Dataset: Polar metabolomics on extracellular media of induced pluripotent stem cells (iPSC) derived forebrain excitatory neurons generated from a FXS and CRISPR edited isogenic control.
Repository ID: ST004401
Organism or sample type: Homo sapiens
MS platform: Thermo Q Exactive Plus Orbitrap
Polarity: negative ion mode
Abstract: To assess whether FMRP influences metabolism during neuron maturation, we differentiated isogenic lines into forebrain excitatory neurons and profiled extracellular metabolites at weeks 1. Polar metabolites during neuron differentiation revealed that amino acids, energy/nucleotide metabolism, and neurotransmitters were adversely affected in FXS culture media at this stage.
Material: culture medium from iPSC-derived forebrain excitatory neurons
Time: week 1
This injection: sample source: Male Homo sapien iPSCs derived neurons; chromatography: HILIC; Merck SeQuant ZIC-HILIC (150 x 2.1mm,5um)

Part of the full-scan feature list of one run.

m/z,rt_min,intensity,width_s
220.084,14.58,5.8e4,7
197.057,14.58,5.7e4,7
224.094,14.58,5.6e4,10
178.073,14.58,5.3e4,9
219.088,14.58,5.1e4,10
227.068,14.58,5.0e4,6
174.041,14.58,4.9e4,6
146.046,14.58,4.9e4,7
97.003,14.58,4.8e4,7
108.032,14.58,4.7e4,28
192.077,14.58,4.7e4,9
163.050,14.58,4.3e4,10
115.014,14.58,4.2e4,22
217.084,14.58,4.2e4,10
218.104,14.58,4.2e4,7
201.089,14.58,4.1e4,13
94.040,14.58,4.0e4,22
119.035,14.58,4.0e4,7
271.095,14.58,4.0e4,6
141.030,14.58,3.9e4,49
242.068,14.58,3.9e4,7
187.073,14.58,3.8e4,6
158.054,14.58,3.8e4,12
188.046,14.58,3.8e4,9
195.067,14.58,3.8e4,7
116.931,14.58,3.7e4,41
188.082,14.58,3.5e4,6
234.100,14.58,3.4e4,6
91.930,14.58,3.4e4,6
231.100,14.58,3.3e4,7
238.085,14.58,3.2e4,4
76.003,14.60,4.4e4,9
116.923,14.60,3.9e4,15
74.023,14.65,2.2e5,57
165.074,14.65,5.5e4,96
163.039,14.65,3.2e4,19
116.923,14.73,4.0e4,13
97.003,14.73,3.7e4,9
87.044,14.75,2.7e5,42
192.919,14.75,3.7e4,44
174.041,14.75,3.2e4,7
165.018,14.77,3.4e4,13
156.066,14.85,3.4e4,25
74.992,14.89,1.9e5,16
196.910,14.89,3.6e4,46
159.893,14.92,3.5e4,15
117.019,14.94,1.4e5,10
169.051,14.94,9.6e4,23
137.046,14.94,8.8e4,13
151.062,14.94,8.5e4,25
155.035,14.94,8.5e4,19
104.024,14.94,7.8e4,12
107.037,14.94,7.4e4,9
94.040,14.94,7.0e4,9
79.029,14.94,6.6e4,20
118.003,14.94,6.4e4,13
180.077,14.94,6.0e4,23
220.084,14.94,5.8e4,6
170.046,14.94,5.6e4,17
197.082,14.94,5.2e4,16
174.041,14.94,5.1e4,12
201.089,14.94,5.1e4,15
178.073,14.94,4.8e4,17
186.066,14.94,4.7e4,7
258.100,14.94,4.2e4,6
234.100,14.94,4.0e4,3
168.041,14.94,3.9e4,12
197.057,14.94,3.8e4,10
172.070,14.94,3.8e4,17
93.044,14.94,3.6e4,7
229.073,14.94,3.6e4,13
158.054,14.94,3.6e4,12
249.089,14.94,3.5e4,4
242.068,14.94,3.4e4,3
227.106,14.94,3.3e4,12
131.043,14.94,3.2e4,6
222.078,14.94,3.2e4,3
114.933,14.97,2.9e5,35
186.041,14.97,3.5e4,6
164.065,14.97,3.5e4,7
199.133,14.97,3.4e4,26
76.003,15.02,5.7e4,9
132.039,15.04,5.4e4,17
94.992,15.06,2.0e5,104
117.019,15.06,1.2e5,4
227.068,15.06,5.0e4,8
218.104,15.06,4.7e4,17
97.003,15.06,4.2e4,13
192.077,15.06,4.1e4,17
282.111,15.06,3.9e4,5
180.041,15.06,3.8e4,19
188.046,15.06,3.5e4,17
273.111,15.06,3.5e4,4
206.068,15.06,3.4e4,16
176.065,15.06,3.3e4,16
75.993,15.09,3.3e4,70
185.118,15.11,3.5e4,15
135.049,15.14,3.2e4,10
116.923,15.16,4.2e4,7
176.941,15.16,3.9e4,46
94.003,15.23,1.9e5,7
74.992,15.23,1.9e5,22
117.020,15.23,1.8e5,7
158.046,15.23,1.6e5,10
147.030,15.23,1.4e5,7
232.084,15.23,7.4e4,8
118.003,15.23,7.2e4,23
189.041,15.23,7.1e4,7
182.046,15.23,6.5e4,10
218.068,15.23,6.2e4,10
165.041,15.23,5.9e4,60
212.057,15.23,5.7e4,12
246.100,15.23,5.6e4,6
153.030,15.23,5.5e4,6
84.019,15.23,5.4e4,9
182.056,15.23,5.4e4,10
220.084,15.23,5.3e4,4
146.046,15.23,5.2e4,16
201.089,15.23,5.0e4,9
97.003,15.23,5.0e4,26
144.019,15.23,5.0e4,9
187.073,15.23,5.0e4,6
94.040,15.23,4.9e4,9
115.014,15.23,4.9e4,7
207.088,15.23,4.8e4,23
155.045,15.23,4.7e4,44
188.093,15.23,4.6e4,54
259.095,15.23,4.6e4,8
192.077,15.23,4.5e4,20
158.054,15.23,4.5e4,9
186.067,15.23,4.4e4,20
163.050,15.23,4.3e4,7
95.060,15.23,4.2e4,9
178.073,15.23,4.0e4,9
108.032,15.23,3.9e4,6
252.100,15.23,3.9e4,6
135.038,15.23,3.6e4,20
281.116,15.23,3.3e4,6
156.066,15.23,3.3e4,19
131.060,15.23,3.3e4,9
164.057,15.23,3.3e4,7
197.057,15.23,3.3e4,17
181.072,15.23,3.2e4,7
221.068,15.23,3.2e4,9
74.023,15.26,2.1e5,36
215.057,15.26,3.4e4,26
167.045,15.26,3.4e4,22
72.992,15.26,3.3e4,36
200.173,15.31,4.5e4,126
71.012,15.35,3.5e4,46
127.014,15.35,3.2e4,17
117.019,15.38,1.3e5,6
134.071,15.38,1.1e5,52
104.024,15.38,5.7e4,28
76.003,15.38,5.4e4,12
153.030,15.38,5.1e4,9
94.040,15.38,5.1e4,10
119.035,15.38,4.8e4,7
163.050,15.38,3.6e4,28
215.068,15.38,3.5e4,7
168.077,15.38,3.4e4,17
217.084,15.38,3.3e4,12
164.057,15.38,3.2e4,12
168.040,15.38,3.2e4,6
141.030,15.40,3.2e4,12
140.977,15.43,3.5e4,6
74.992,15.45,1.7e5,9
117.019,15.48,1.4e5,4
217.073,15.48,9.2e4,20
226.073,15.48,8.4e4,9
243.100,15.48,7.9e4,5
151.061,15.48,6.5e4,26
244.084,15.48,6.5e4,3
107.037,15.48,5.7e4,16
253.084,15.48,5.6e4,13
158.054,15.48,5.3e4,10
174.041,15.48,5.2e4,12
149.054,15.48,5.2e4,23
267.100,15.48,5.1e4,4
269.116,15.48,4.8e4,3
197.083,15.48,4.8e4,9
227.068,15.48,4.6e4,4
223.073,15.48,4.5e4,4
258.100,15.48,4.4e4,7
251.105,15.48,4.4e4,8
164.065,15.48,4.1e4,17
231.089,15.48,4.1e4,4
116.923,15.48,4.1e4,29
221.068,15.48,3.7e4,6
242.068,15.48,3.6e4,7
229.073,15.48,3.5e4,3
264.101,15.48,3.5e4,6
256.084,15.48,3.5e4,4
181.072,15.48,3.4e4,7
238.084,15.48,3.3e4,3
222.078,15.48,3.2e4,4
178.073,15.50,3.6e4,10
116.932,15.52,3.9e4,38
74.023,15.57,2.0e5,13
164.065,15.57,3.2e4,23
153.066,15.60,3.3e4,6
140.977,15.60,3.2e4,12
108.032,15.64,4.2e4,15
268.096,15.64,3.3e4,4
197.083,15.64,3.3e4,15
110.071,15.64,3.2e4,9
187.098,15.64,3.1e4,13
132.983,15.67,3.6e4,36
117.020,15.72,1.2e5,16
119.035,15.72,4.5e4,13
76.003,15.72,4.4e4,13
72.992,15.72,4.2e4,7
115.014,15.72,4.1e4,6
174.041,15.72,3.7e4,15
141.029,15.72,3.5e4,19
97.003,15.72,3.5e4,13
123.038,15.72,3.2e4,10
115.029,15.74,4.5e4,6
180.041,15.74,4.1e4,15
182.056,15.74,3.6e4,30
160.070,15.74,3.2e4,10
159.893,15.79,4.1e4,52
199.133,15.79,3.4e4,48
92.928,15.81,3.6e4,26
156.066,15.81,3.5e4,23
94.992,15.86,2.0e5,49
118.008,15.86,3.4e4,45
74.992,15.89,1.8e5,51
116.923,15.89,4.4e4,16
196.910,15.89,3.4e4,10
117.020,15.91,1.3e5,6
134.071,15.91,8.4e4,12
147.055,15.91,6.5e4,10
119.035,15.91,5.1e4,7
227.068,15.91,4.5e4,8
257.116,15.91,4.4e4,6
206.068,15.91,4.2e4,10
229.073,15.91,4.2e4,6
271.095,15.91,4.2e4,4
197.057,15.91,3.6e4,6
116.931,15.91,3.5e4,12
174.030,15.91,3.5e4,10
95.060,15.91,3.2e4,9
231.100,15.91,3.2e4,4
220.084,15.92,4.5e4,6
114.933,15.94,2.6e5,7
126.030,15.94,5.6e4,13
144.019,15.94,5.4e4,9
192.077,15.94,5.2e4,10
207.088,15.94,4.7e4,12
227.105,15.94,4.2e4,3
188.046,15.94,4.1e4,12
163.050,15.94,4.1e4,12
145.040,15.94,3.8e4,9
282.111,15.94,3.6e4,12
178.073,15.94,3.5e4,12
117.019,15.98,1.0e5,10
253.084,15.98,6.9e4,7
115.920,15.98,4.7e4,48
221.068,15.98,4.1e4,4
231.089,15.98,3.8e4,3
234.099,15.98,3.7e4,3
185.118,15.98,3.4e4,68
162.055,15.98,3.4e4,6
131.060,15.98,3.3e4,13
114.933,16.03,2.8e5,17
136.039,16.06,3.3e4,35
146.965,16.10,2.3e5,89
135.894,16.13,3.7e4,39
90.026,16.13,3.3e4,13
144.019,16.15,4.3e4,20
119.035,16.15,4.2e4,13
207.088,16.18,3.5e4,7
156.894,16.18,3.3e4,12
117.019,16.20,8.2e4,6
146.046,16.20,4.4e4,15
164.057,16.20,3.6e4,10
194.056,16.20,3.4e4,10
206.068,16.20,3.3e4,19
135.038,16.20,3.2e4,10
104.024,16.23,5.6e4,10
158.054,16.23,4.2e4,15
187.073,16.23,3.6e4,12
181.051,16.23,3.5e4,9
108.032,16.23,3.4e4,23
222.078,16.23,3.4e4,4
116.931,16.25,4.0e4,12
76.969,16.27,2.7e5,4
117.019,16.27,1.0e5,6
94.003,16.30,1.8e5,13
117.020,16.42,1.2e5,9
215.057,16.42,4.1e4,20
119.035,16.42,3.7e4,10
119.043,16.42,3.5e4,7
285.111,16.42,3.5e4,4
220.084,16.44,5.7e4,4
97.003,16.44,5.4e4,4
188.093,16.44,4.9e4,6
168.041,16.44,4.4e4,7
178.073,16.44,3.6e4,16
194.056,16.44,3.6e4,7
158.054,16.44,3.5e4,6
